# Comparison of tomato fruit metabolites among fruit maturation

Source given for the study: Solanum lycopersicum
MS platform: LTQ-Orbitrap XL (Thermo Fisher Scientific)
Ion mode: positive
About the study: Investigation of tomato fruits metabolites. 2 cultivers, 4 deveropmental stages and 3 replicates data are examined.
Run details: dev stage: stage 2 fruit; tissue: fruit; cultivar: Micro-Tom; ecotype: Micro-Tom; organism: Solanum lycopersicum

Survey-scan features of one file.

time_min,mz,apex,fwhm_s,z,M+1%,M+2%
17.32,413.217,7.0e4,14,1,22,-
17.32,104.071,6.4e4,12,-,-,-
17.32,236.092,5.3e4,14,-,-,-
17.32,315.134,5.0e4,12,-,-,-
17.32,109.028,4.1e4,17,-,-,-
17.32,385.092,4.0e4,8,-,-,-
17.37,249.060,1.6e5,12,-,-,-
17.37,383.170,1.3e5,10,1,23,-
17.37,135.117,1.2e5,14,1,8,-
17.37,700.208,6.6e4,10,1,45,-
17.40,401.180,2.0e5,14,1,24,-
17.40,419.191,8.7e4,14,-,-,-
17.40,231.050,5.8e4,10,-,-,-
17.40,628.298,5.8e4,10,1,39,-
17.40,286.285,4.3e4,12,-,-,-
17.43,153.127,6.3e4,14,-,-,-
17.43,302.233,4.1e4,14,-,-,-
17.49,568.239,1.3e5,12,1,35,-
17.55,695.113,5.2e4,21,1,40,-
17.55,608.385,4.1e4,11,-,-,-
17.57,325.057,1.0e5,17,-,-,-
17.57,1086.345,5.0e4,8,1,44,-
17.60,630.134,1.2e5,12,-,-,-
17.60,563.176,5.9e4,14,-,-,-
17.60,635.119,5.0e4,17,-,-,-
17.60,199.146,4.8e4,35,-,-,-
17.60,466.192,4.4e4,14,-,-,-
17.62,449.108,2.5e5,14,1,21,-
17.62,581.187,1.4e5,12,1,29,-
17.62,333.044,9.2e4,17,2,24,-
17.62,152.790,9.0e4,14,-,-,-
17.62,523.138,8.8e4,14,1,24,-
17.62,1209.351,7.7e4,11,1,60,26
17.62,577.418,4.2e4,9,-,-,-
17.62,638.120,4.1e4,9,2,76,-
17.62,935.211,3.9e4,12,1,41,-
17.64,633.142,1.1e5,19,1,30,-
17.64,626.171,9.2e4,14,1,25,-
17.64,665.080,6.1e4,19,1,42,-
17.64,129.055,4.7e4,14,-,-,-
17.64,327.465,4.1e4,22,-,-,-
17.67,611.133,1.4e5,12,1,30,-
17.67,611.125,7.6e4,14,1,32,-
17.67,415.089,6.0e4,12,-,-,-
17.67,630.636,5.9e4,12,-,-,-
17.67,104.071,5.7e4,12,-,-,-
17.67,238.071,4.1e4,14,-,-,-
17.69,163.060,1.8e5,12,-,-,-
17.69,204.087,1.4e5,12,-,-,-
17.69,198.097,1.2e5,12,-,-,-
17.69,655.125,9.9e4,19,1,34,-
17.69,248.113,7.6e4,12,-,-,-
17.69,644.320,5.8e4,9,2,49,-
17.69,664.072,4.7e4,17,-,-,-
17.69,161.044,4.7e4,12,-,-,-
17.69,935.713,4.5e4,9,-,-,-
17.69,327.472,4.5e4,10,-,-,-
17.75,388.160,2.6e5,13,1,21,-
17.75,679.187,1.6e5,10,1,31,-
17.78,272.186,1.8e5,19,1,17,-
17.78,235.175,5.7e4,10,-,-,-
17.78,167.013,5.3e4,56,-,-,-
17.80,434.238,3.7e5,19,1,20,-
17.80,371.206,1.0e5,12,1,25,-
17.80,209.154,6.9e4,12,-,-,-
17.80,235.185,5.9e4,14,-,-,-
17.80,132.004,5.6e4,23,-,-,-
17.80,235.176,5.2e4,24,-,-,-
17.83,785.936,9.5e4,11,-,-,-
17.83,785.735,9.1e4,12,-,-,-
17.83,785.535,8.4e4,11,-,-,-
17.83,125.986,6.0e4,55,-,-,-
17.83,981.918,5.8e4,9,-,-,-
17.83,786.136,5.7e4,11,-,-,-
17.83,654.947,5.6e4,11,-,-,-
17.83,785.335,4.6e4,11,1,68,-
17.83,981.668,4.3e4,9,2,102,-
17.86,209.117,3.9e4,14,-,-,-
17.99,595.166,2.8e5,9,1,25,-
17.99,287.055,8.9e4,13,-,-,-
17.99,535.202,4.9e4,13,-,-,-
17.99,608.234,4.2e4,13,-,-,-
18.02,314.139,3.7e5,13,1,18,-
18.04,177.055,4.9e4,13,-,-,-
18.07,330.134,1.5e5,13,1,18,-
18.07,659.325,1.5e5,11,2,61,-
18.07,180.087,1.3e5,146,-,-,-
18.07,814.459,6.8e4,16,1,45,-
18.07,195.085,5.6e4,148,-,-,-
18.07,600.265,4.7e4,11,-,-,-
18.10,207.159,2.1e5,18,1,12,-
18.13,198.097,1.3e5,150,-,-,-
18.13,224.186,7.3e4,18,-,-,-
18.13,252.217,5.0e4,18,-,-,-
18.13,265.023,4.8e4,50,-,-,-
18.13,199.145,4.0e4,23,-,-,-
18.16,626.244,7.3e4,11,1,36,-
18.16,404.191,4.8e4,13,-,-,-
18.16,609.218,4.5e4,13,1,53,-
18.19,976.511,1.7e5,9,1,54,-
18.19,249.060,9.9e4,12,-,-,-
18.19,552.208,5.2e4,12,-,-,-
18.22,812.443,3.5e5,9,1,36,-
18.22,465.103,1.8e5,12,1,20,-
18.22,237.112,1.7e5,12,-,-,-
18.22,295.102,1.6e5,11,-,-,-
18.22,457.155,1.4e5,11,1,16,-
18.22,506.202,1.0e5,19,1,27,-
18.22,506.223,8.4e4,35,1,22,-
18.22,523.217,7.8e4,12,1,27,-
18.22,419.191,7.0e4,12,-,-,-
18.22,650.390,6.7e4,9,1,36,-
18.22,540.244,6.5e4,12,-,-,-
18.22,1268.592,5.9e4,9,1,61,-
18.22,161.044,5.6e4,129,-,-,-
18.22,800.346,5.1e4,9,-,-,-
18.25,219.102,2.2e5,12,1,13,-
18.25,652.318,6.1e4,12,2,66,-
18.25,304.248,5.0e4,10,-,-,-
18.25,199.143,4.0e4,25,-,-,-
18.28,848.225,6.6e4,10,1,36,-
18.28,570.254,5.4e4,12,-,-,-
18.39,204.087,1.4e5,175,-,-,-
18.39,166.086,1.4e5,168,-,-,-
18.39,128.071,1.2e5,145,-,-,-
18.39,130.526,5.2e4,45,-,-,-
18.39,235.176,5.1e4,22,-,-,-
18.39,378.044,4.5e4,35,-,-,-
18.45,623.315,8.1e4,10,2,57,-
18.45,772.448,4.6e4,10,-,-,-
18.45,358.205,4.1e4,12,-,-,-
18.51,934.501,5.6e4,10,1,63,-
18.51,641.271,4.7e4,179,-,-,-
18.53,644.294,6.0e4,11,2,104,-
18.53,431.530,5.4e4,10,3,62,-
18.53,647.786,5.2e4,11,2,74,-
18.53,496.877,4.3e4,10,3,96,-
18.53,327.471,3.8e4,39,-,-,-
18.53,540.612,3.8e4,60,-,-,-
18.56,163.060,3.5e5,38,-,-,-
18.56,635.807,2.9e5,11,2,65,-
18.56,662.262,2.7e5,11,2,114,-
18.56,487.166,1.7e5,11,1,23,-
18.56,677.783,1.6e5,11,2,81,-
18.56,619.208,1.5e5,11,1,31,-
18.56,853.417,1.4e5,6,-,-,-
18.56,847.741,1.4e5,6,-,-,-
18.56,442.180,1.2e5,11,3,74,-
18.56,473.754,1.1e5,11,2,59,-
18.56,259.081,1.1e5,11,-,-,-
18.56,848.076,1.0e5,5,-,-,-
18.56,569.786,1.0e5,11,2,69,-
18.56,115.039,7.4e4,24,-,-,-
18.56,104.071,6.9e4,150,-,-,-
18.56,472.342,5.9e4,8,-,-,-
18.56,669.794,5.8e4,10,2,60,-
18.56,737.818,5.7e4,11,2,69,-
18.56,1279.121,5.7e4,8,2,104,-
18.56,654.785,4.8e4,10,2,67,-
18.56,854.085,4.7e4,5,-,-,-
18.56,657.328,4.5e4,6,-,-,-
18.56,304.248,4.3e4,13,-,-,-
18.56,161.080,4.3e4,11,-,-,-
18.56,865.713,4.1e4,8,-,-,-
18.56,747.820,3.9e4,8,-,-,-
18.56,1432.659,3.9e4,10,1,84,-
18.56,309.987,3.8e4,13,-,-,-
18.58,976.511,3.4e5,10,1,58,20
18.58,657.789,2.2e5,11,2,60,-
18.58,646.798,1.6e5,11,2,72,-
18.58,634.395,1.4e5,10,1,34,-
18.58,436.856,1.3e5,10,3,57,-
18.58,488.759,1.2e5,10,2,58,-
18.58,554.288,1.1e5,10,-,-,-
18.58,141.179,9.2e4,10,-,-,-
18.58,853.751,8.7e4,8,-,-,-
18.58,670.788,7.9e4,10,2,60,-
18.58,1108.554,7.5e4,11,1,74,-
18.58,241.071,6.8e4,11,-,-,-
18.58,685.769,5.5e4,11,2,62,-
18.58,865.379,5.4e4,6,-,-,-
18.58,327.464,5.3e4,15,-,-,-
18.58,141.291,5.0e4,8,-,-,-
18.58,946.501,4.1e4,10,1,57,-
18.58,109.028,4.1e4,169,-,-,-
18.58,586.250,4.0e4,12,-,-,-
18.61,435.128,1.4e5,12,-,-,-
18.61,399.191,1.3e5,10,1,19,-
18.61,407.733,6.5e4,10,2,49,-
18.61,344.149,5.1e4,12,-,-,-
18.61,644.264,3.8e4,6,-,-,-
18.64,610.395,2.6e5,10,1,34,-
18.64,542.288,1.9e5,10,2,61,-
18.64,199.150,4.8e4,29,-,-,-
18.64,448.342,3.8e4,14,-,-,-
18.67,1066.543,1.1e5,12,1,65,-
18.67,1003.404,4.8e4,9,-,-,-
18.70,371.206,1.1e5,14,1,25,-
18.70,679.187,6.2e4,11,-,-,-
18.70,209.154,5.7e4,14,-,-,-
18.73,472.175,8.2e4,11,-,-,-
18.76,436.218,2.2e5,13,1,18,-
18.76,698.302,1.0e5,11,1,37,-
18.76,569.186,4.4e4,13,-,-,-
18.79,440.191,6.8e4,11,-,-,-
18.79,401.181,5.6e4,13,-,-,-
18.79,383.170,5.4e4,11,-,-,-
18.79,135.117,5.3e4,13,-,-,-
18.79,192.066,4.3e4,172,-,-,-
18.79,365.159,4.2e4,13,-,-,-
18.82,790.458,1.7e5,11,1,46,-
18.82,628.406,4.9e4,9,-,-,-
18.88,608.268,5.1e4,179,-,-,-
18.88,806.373,4.7e4,9,2,74,-
18.91,906.360,7.5e4,8,1,31,-
18.91,968.340,4.6e4,8,1,35,-
18.91,199.153,3.9e4,24,-,-,-
18.94,517.134,2.1e5,12,1,30,-
18.94,499.123,1.1e5,12,1,24,-
18.94,934.501,5.5e4,10,1,87,-
18.94,652.318,4.4e4,10,-,-,-
18.94,1120.729,4.1e4,179,-,-,-
18.97,235.176,3.8e4,39,-,-,-
19.05,517.276,4.6e4,12,-,-,-
19.05,364.233,4.1e4,101,-,-,-
19.08,841.351,1.3e5,10,1,48,-
19.10,679.187,7.2e4,10,1,39,-
19.10,696.213,6.8e4,12,1,48,-
19.16,594.400,1.3e5,12,1,34,-
19.16,432.698,7.4e4,10,2,42,-
19.16,432.347,4.1e4,12,-,-,-
19.19,918.506,3.5e5,10,1,47,19
19.19,435.129,1.5e5,13,1,20,-
19.19,273.076,6.3e4,15,-,-,-
19.19,468.270,6.2e4,12,2,58,-
19.19,235.185,5.1e4,34,-,-,-
19.22,1101.696,1.3e5,182,-,-,-
19.22,360.108,5.5e4,10,-,-,-
19.24,598.249,1.3e5,12,1,28,-
19.24,146.081,8.4e4,190,-,-,-
19.27,214.107,6.3e4,182,-,-,-
19.30,149.646,5.7e4,13,-,-,-
19.33,298.285,2.6e5,16,1,17,-
19.33,660.250,7.3e4,10,1,24,-
19.33,643.312,5.4e4,10,2,79,-
19.33,238.191,3.9e4,13,-,-,-
19.33,110.060,3.9e4,174,-,-,-
19.35,812.443,3.9e4,10,-,-,-
19.38,568.239,1.6e5,13,1,34,-
19.38,343.102,6.9e4,10,-,-,-
19.41,998.351,4.0e4,6,-,-,-
19.43,595.183,1.4e5,8,-,-,-
19.43,743.325,6.0e4,9,1,40,-
19.43,1189.325,5.2e4,9,1,78,-
19.43,516.208,4.8e4,9,-,-,-
19.43,487.123,4.6e4,12,-,-,-
19.43,341.138,4.1e4,12,-,-,-
19.46,503.191,3.0e5,12,1,29,-
19.46,325.143,7.0e4,11,-,-,-
19.46,617.148,5.5e4,12,1,23,-
19.46,433.113,4.9e4,9,-,-,-
19.46,639.130,4.7e4,12,-,-,-
19.48,668.400,7.2e4,12,1,42,-
19.48,571.291,6.9e4,11,2,47,-
19.48,317.060,4.0e4,11,-,-,-
19.54,224.055,5.1e4,274,-,-,-
19.56,231.106,6.7e4,362,-,-,-
19.59,1050.548,2.4e5,10,1,59,22
19.59,432.347,1.1e5,12,1,27,-
19.59,548.307,7.0e4,8,2,46,-
19.59,492.244,5.2e4,10,-,-,-
19.62,725.347,3.0e5,10,2,76,-
19.62,1432.660,4.3e4,15,1,73,-
19.62,199.153,4.2e4,16,-,-,-
19.65,976.512,1.4e5,18,1,56,17
19.65,476.249,4.3e4,12,-,-,-
19.68,325.113,3.0e5,13,1,12,-
19.68,542.288,2.4e5,9,2,59,-
19.68,610.395,2.2e5,13,1,37,-
19.68,1066.543,1.4e5,11,1,50,-
19.68,662.263,8.3e4,11,2,107,-
19.68,218.081,7.0e4,155,-,-,-
19.68,459.186,6.3e4,14,-,-,-
19.68,448.342,4.3e4,15,-,-,-
19.68,442.180,3.9e4,9,-,-,-
19.71,212.092,2.3e5,362,-,-,-
19.71,254.102,2.0e5,362,-,-,-
19.71,237.087,1.3e5,171,1,12,-
19.71,554.780,1.2e5,11,2,53,-
19.71,657.789,7.4e4,11,2,65,-
19.71,635.807,7.2e4,11,2,79,-
19.71,487.166,5.3e4,13,-,-,-
19.71,646.798,4.9e4,9,2,73,-
19.71,677.783,4.5e4,9,2,60,-
19.71,619.208,4.4e4,13,-,-,-
19.71,182.081,4.4e4,221,-,-,-
19.74,902.384,5.4e4,9,-,-,-
19.74,368.327,4.9e4,11,-,-,-
19.74,327.464,4.2e4,26,-,-,-
19.77,517.134,3.5e5,11,1,30,-
19.77,184.667,5.3e4,13,-,-,-
19.77,551.294,5.0e4,9,2,85,-
19.80,300.123,4.2e4,13,-,-,-
19.83,465.139,1.3e5,11,1,26,-
19.83,303.086,5.1e4,11,-,-,-
19.83,450.306,4.2e4,11,-,-,-
19.86,724.339,1.6e5,9,2,53,-
19.86,665.282,1.2e5,11,1,38,-
19.86,974.496,6.5e4,11,1,57,-
19.92,643.312,3.2e5,10,2,72,-
19.92,812.443,2.2e5,12,1,47,-
19.92,625.176,1.4e5,12,1,33,-
19.92,507.150,1.4e5,10,1,28,-
19.92,712.281,1.2e5,10,1,35,-
19.92,126.055,9.3e4,180,-,-,-
19.92,524.176,8.4e4,10,-,-,-
19.92,857.345,6.7e4,16,1,50,-
19.92,388.175,4.8e4,10,-,-,-
19.92,1268.591,4.7e4,10,1,56,-
19.95,325.092,8.1e4,10,-,-,-
19.95,740.352,7.7e4,9,2,64,-
19.95,340.152,5.9e4,9,-,-,-
19.98,679.297,3.2e5,10,1,37,9
19.98,525.286,6.3e4,12,2,78,-
19.98,1050.548,5.8e4,12,1,59,-
19.98,700.271,4.7e4,16,1,36,-
20.00,387.165,5.7e4,12,-,-,-
20.00,576.389,4.4e4,11,1,32,-
20.00,433.113,4.3e4,11,-,-,-
20.03,404.191,1.3e5,11,1,20,-
20.03,581.187,1.3e5,11,1,28,-
20.03,225.112,5.4e4,17,-,-,-
20.03,658.318,4.9e4,11,2,61,-
20.06,695.292,2.9e5,11,1,36,8
20.06,677.282,1.6e5,12,1,32,-
20.06,556.286,8.8e4,11,2,67,-
20.06,520.239,6.4e4,23,1,25,-
20.06,653.325,4.8e4,11,2,78,-
20.09,898.480,5.8e4,11,1,44,-
20.09,449.108,4.4e4,12,-,-,-
20.09,711.287,4.2e4,11,-,-,-
20.15,248.113,1.3e5,411,-,-,-
20.15,206.081,5.7e4,148,-,-,-
20.18,236.092,1.0e5,280,-,-,-
20.18,296.270,8.7e4,20,1,21,-
20.24,282.218,1.4e5,14,1,16,-
20.24,668.331,5.8e4,9,2,68,-
20.28,738.815,1.7e5,11,2,52,-
20.28,513.197,1.6e5,13,1,29,-
20.28,732.336,5.7e4,9,2,65,-
20.30,108.502,1.7e5,11,-,-,-
20.30,635.807,1.6e5,14,2,66,-
20.30,743.289,1.4e5,11,2,136,-
20.30,716.833,1.2e5,11,2,70,-
20.30,490.873,1.0e5,11,3,56,-
20.30,758.809,9.8e4,11,2,76,-
20.30,727.824,8.9e4,11,2,79,-
20.30,108.613,8.4e4,9,-,-,-
20.30,496.198,7.7e4,9,3,84,-
20.30,562.286,5.9e4,9,2,46,-
20.30,1433.162,5.3e4,7,-,-,-
20.30,766.796,4.9e4,11,2,63,-
20.30,206.045,3.9e4,141,-,-,-
20.33,1106.538,4.8e4,13,1,57,-
20.37,553.773,2.3e5,11,2,54,-
20.37,1269.093,2.0e5,7,1,97,35
20.37,661.255,1.5e5,9,2,93,-
20.37,619.208,1.4e5,13,1,28,-
20.37,656.781,1.3e5,11,2,63,-
20.37,645.790,1.1e5,9,2,44,-
20.37,1350.626,9.9e4,9,2,121,-
20.37,259.081,9.1e4,14,-,-,-
20.37,676.775,8.0e4,11,1,52,-
20.37,487.751,7.9e4,9,2,50,-
20.37,568.778,7.2e4,11,2,60,-
20.37,974.496,7.2e4,9,1,46,-
20.37,241.071,6.9e4,14,-,-,-
20.37,534.292,6.8e4,11,2,56,-
20.37,907.099,5.2e4,9,-,-,-
20.37,751.814,4.6e4,12,2,101,-
20.37,430.858,4.3e4,7,-,-,-
20.37,907.434,4.0e4,9,-,-,-
20.37,140.955,3.9e4,7,-,-,-
20.37,901.758,3.9e4,7,-,-,-
20.39,554.781,1.7e5,11,2,64,-
20.39,634.799,1.5e5,9,2,54,-
20.39,652.318,1.4e5,16,2,65,-
20.39,436.184,9.8e4,9,3,75,-
20.39,441.508,7.5e4,9,3,62,-
20.39,643.289,7.0e4,5,-,-,-
20.39,472.746,6.4e4,13,2,37,-
20.39,643.336,5.9e4,7,-,-,-
20.39,473.754,5.7e4,13,2,59,-
20.39,830.454,5.5e4,18,1,58,-
20.39,235.175,4.5e4,43,-,-,-
20.39,812.409,4.2e4,9,-,-,-
20.39,669.780,4.2e4,11,2,77,-
20.42,499.217,3.9e4,11,-,-,-
20.45,563.294,3.0e5,11,2,61,-
20.45,1048.533,1.2e5,11,1,50,-
